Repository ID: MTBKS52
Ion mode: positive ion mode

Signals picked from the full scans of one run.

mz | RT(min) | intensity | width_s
723.090 | 3.91 | 3.2e1 | 3
169.047 | 3.91 | 2.7e1 | 3
666.073 | 3.92 | 3.5e1 | 5
227.161 | 3.92 | 1.9e1 | 5
406.169 | 3.93 | 5.2e1 | 3
609.138 | 3.93 | 4.6e1 | 3
667.065 | 3.93 | 2.0e1 | 5
1222.307 | 3.93 | 1.8e1 | 2
209.155 | 3.94 | 6.3e1 | 4
627.148 | 3.94 | 2.8e1 | 5
612.972 | 3.94 | 2.4e1 | 4
640.266 | 3.97 | 3.9e1 | 3
113.967 | 3.97 | 4.3e1 | 5
215.126 | 3.97 | 1.7e1 | 6
145.927 | 3.97 | 1.2e1 | 6
757.207 | 3.98 | 2.3e1 | 5
186.958 | 4.01 | 3.1e1 | 14
765.361 | 4.01 | 2.2e1 | 2
145.932 | 4.01 | 1.4e1 | 4
209.151 | 4.02 | 4.3e1 | 3
141.958 | 4.02 | 3.4e1 | 29
207.135 | 4.02 | 2.4e1 | 5
159.965 | 4.02 | 1.6e1 | 6
115.965 | 4.02 | 1.5e1 | 7
653.307 | 4.03 | 6.4e1 | 3
660.822 | 4.04 | 2.4e1 | 4
659.076 | 4.05 | 2.0e1 | 5
619.071 | 4.06 | 6.2e1 | 5
665.075 | 4.06 | 5.9e1 | 3
591.609 | 4.06 | 4.9e1 | 3
1152.264 | 4.06 | 4.9e1 | 3
708.055 | 4.06 | 3.0e1 | 3
1131.323 | 4.07 | 7.5e1 | 2
1747.361 | 4.07 | 6.3e1 | 3
445.114 | 4.07 | 3.9e1 | 3
1132.300 | 4.07 | 3.2e1 | 2
603.104 | 4.07 | 2.9e1 | 6
330.547 | 4.07 | 2.8e1 | 3
664.075 | 4.08 | 6.4e1 | 4
1715.420 | 4.08 | 2.2e1 | 3
925.204 | 4.08 | 3.7e1 | 2
1520.263 | 4.08 | 3.5e1 | 2
620.076 | 4.08 | 2.2e1 | 4
959.128 | 4.08 | 2.2e1 | 3
479.052 | 4.09 | 4.1e1 | 3
728.215 | 4.09 | 2.9e1 | 5
293.069 | 4.11 | 2.4e1 | 4
322.181 | 4.12 | 5.6e1 | 3
448.100 | 4.13 | 7.5e1 | 3
431.099 | 4.13 | 5.1e1 | 3
471.085 | 4.13 | 2.6e1 | 3
375.129 | 4.13 | 1.4e1 | 7
591.604 | 4.16 | 2.4e1 | 3
660.088 | 4.16 | 1.3e1 | 5
1129.304 | 4.17 | 5.8e1 | 2
1151.288 | 4.17 | 4.8e1 | 4
593.133 | 4.17 | 3.9e1 | 5
141.961 | 4.17 | 3.0e1 | 9
141.057 | 4.17 | 2.8e1 | 3
1693.417 | 4.17 | 2.1e1 | 2
619.073 | 4.18 | 4.4e1 | 5
592.112 | 4.18 | 4.2e1 | 4
1183.214 | 4.18 | 4.2e1 | 4
665.090 | 4.18 | 3.0e1 | 4
186.957 | 4.18 | 2.2e1 | 6
610.272 | 4.18 | 1.6e1 | 5
303.140 | 4.19 | 4.8e1 | 3
112.961 | 4.19 | 1.3e1 | 8
373.253 | 4.21 | 2.1e1 | 4
330.545 | 4.21 | 1.6e1 | 3
177.054 | 4.23 | 2.3e1 | 4
128.952 | 4.24 | 5.1e1 | 25
634.230 | 4.24 | 3.3e1 | 4
757.215 | 4.24 | 2.2e1 | 7
169.977 | 4.24 | 1.2e1 | 6
111.985 | 4.24 | 1.8e1 | 4
369.120 | 4.25 | 1.9e1 | 3
154.992 | 4.26 | 1.4e1 | 7
112.015 | 4.27 | 1.4e1 | 9
1211.315 | 4.29 | 2.2e1 | 3
1242.228 | 4.30 | 7.0e1 | 3
325.039 | 4.30 | 2.2e1 | 4
599.539 | 4.30 | 1.4e1 | 4
435.207 | 4.30 | 1.8e1 | 4
694.085 | 4.30 | 1.4e1 | 4
186.953 | 4.31 | 2.6e1 | 7
156.975 | 4.31 | 1.7e1 | 7
151.037 | 4.31 | 1.3e1 | 4
577.154 | 4.32 | 2.5e1 | 3
143.108 | 4.32 | 1.4e1 | 3
158.007 | 4.35 | 1.3e1 | 6
815.220 | 4.36 | 3.5e1 | 2
111.983 | 4.36 | 1.6e1 | 4
612.144 | 4.36 | 1.6e1 | 5
141.958 | 4.37 | 4.4e1 | 7
111.019 | 4.37 | 3.4e1 | 18
110.018 | 4.37 | 1.4e1 | 21
597.165 | 4.39 | 3.4e1 | 4
593.146 | 4.39 | 1.9e1 | 5
179.068 | 4.40 | 7.6e1 | 3
197.082 | 4.40 | 5.5e1 | 3
105.035 | 4.40 | 2.8e1 | 3
771.197 | 4.41 | 4.8e1 | 4
337.061 | 4.41 | 2.9e1 | 6
578.165 | 4.41 | 1.5e1 | 6
809.197 | 4.41 | 5.6e1 | 5
840.122 | 4.42 | 5.5e1 | 3
841.129 | 4.42 | 5.5e1 | 5
624.147 | 4.42 | 2.7e1 | 5
786.188 | 4.42 | 2.6e1 | 4
100.509 | 4.42 | 1.2e1 | 10
819.199 | 4.43 | 7.3e1 | 3
801.184 | 4.43 | 4.4e1 | 3
1303.247 | 4.43 | 3.1e1 | 3
464.114 | 4.43 | 2.1e1 | 5
421.067 | 4.44 | 1.3e1 | 4
128.951 | 4.46 | 5.7e1 | 13
111.021 | 4.47 | 3.5e1 | 4
737.084 | 4.48 | 5.4e1 | 5
468.232 | 4.49 | 7.0e1 | 3
111.988 | 4.49 | 1.7e1 | 5
100.506 | 4.50 | 1.4e1 | 4
483.237 | 4.51 | 5.1e1 | 3
611.166 | 4.51 | 3.3e1 | 14
318.177 | 4.51 | 2.0e1 | 3
801.230 | 4.52 | 7.0e1 | 4
593.153 | 4.52 | 3.2e1 | 5
536.224 | 4.52 | 3.0e1 | 4
777.072 | 4.53 | 3.4e1 | 3
332.218 | 4.54 | 5.5e1 | 3
597.190 | 4.54 | 2.8e1 | 4
566.154 | 4.54 | 1.9e1 | 3
596.168 | 4.55 | 6.3e1 | 7
112.017 | 4.55 | 1.7e1 | 10
141.961 | 4.57 | 4.9e1 | 9
423.126 | 4.58 | 1.7e1 | 3
186.957 | 4.59 | 3.9e1 | 6
819.206 | 4.59 | 1.9e1 | 4
114.970 | 4.60 | 1.9e1 | 2
841.125 | 4.61 | 1.3e1 | 3
489.259 | 4.62 | 1.4e1 | 3
163.133 | 4.63 | 5.3e1 | 3
363.139 | 4.63 | 3.8e1 | 3
342.210 | 4.63 | 3.8e1 | 3
169.978 | 4.63 | 1.6e1 | 5
370.243 | 4.64 | 4.3e1 | 4
639.154 | 4.64 | 3.3e1 | 4
115.964 | 4.64 | 1.6e1 | 16
112.958 | 4.65 | 1.3e1 | 3
358.141 | 4.66 | 7.4e1 | 2
539.230 | 4.66 | 6.2e1 | 3
137.059 | 4.67 | 3.9e1 | 4
609.179 | 4.68 | 4.1e1 | 5
186.960 | 4.68 | 3.4e1 | 6
788.191 | 4.68 | 2.9e1 | 4
577.153 | 4.68 | 4.6e1 | 15
141.958 | 4.68 | 3.8e1 | 12
318.182 | 4.68 | 2.0e1 | 2
148.051 | 4.68 | 1.8e1 | 4
545.200 | 4.69 | 3.1e1 | 3
540.249 | 4.69 | 2.9e1 | 4
111.984 | 4.71 | 2.1e1 | 11
145.928 | 4.73 | 1.2e1 | 2
110.019 | 4.74 | 1.8e1 | 6
186.956 | 4.75 | 4.9e1 | 10
831.230 | 4.75 | 3.3e1 | 3
110.015 | 4.76 | 1.5e1 | 8
479.124 | 4.77 | 7.4e1 | 5
625.163 | 4.77 | 2.1e1 | 6
111.018 | 4.80 | 4.5e1 | 21
577.156 | 4.81 | 5.6e1 | 9
758.359 | 4.82 | 2.1e1 | 3
112.015 | 4.82 | 1.9e1 | 6
115.965 | 4.83 | 1.6e1 | 11
207.064 | 4.84 | 1.2e1 | 2
147.045 | 4.85 | 5.1e1 | 4
141.960 | 4.85 | 3.7e1 | 10
839.162 | 4.85 | 2.8e1 | 3
815.215 | 4.85 | 3.2e1 | 3
463.122 | 4.85 | 1.6e1 | 4
855.147 | 4.86 | 7.6e1 | 4
624.281 | 4.87 | 2.2e1 | 9
380.209 | 4.87 | 1.4e1 | 3
211.136 | 4.88 | 3.7e1 | 5
648.081 | 4.88 | 3.3e1 | 3
799.176 | 4.88 | 1.8e1 | 5
770.203 | 4.89 | 4.2e1 | 3
1594.326 | 4.89 | 3.3e1 | 3
413.062 | 4.89 | 3.2e1 | 4
785.179 | 4.89 | 2.8e1 | 4
812.669 | 4.89 | 2.4e1 | 4
154.982 | 4.89 | 1.4e1 | 4
797.662 | 4.90 | 2.6e1 | 4
772.638 | 4.90 | 2.0e1 | 5
414.069 | 4.90 | 2.9e1 | 4
565.169 | 4.93 | 1.4e1 | 4
145.933 | 4.94 | 1.3e1 | 5
186.960 | 4.95 | 4.2e1 | 11
567.172 | 4.96 | 6.5e1 | 3
141.956 | 4.96 | 4.6e1 | 6
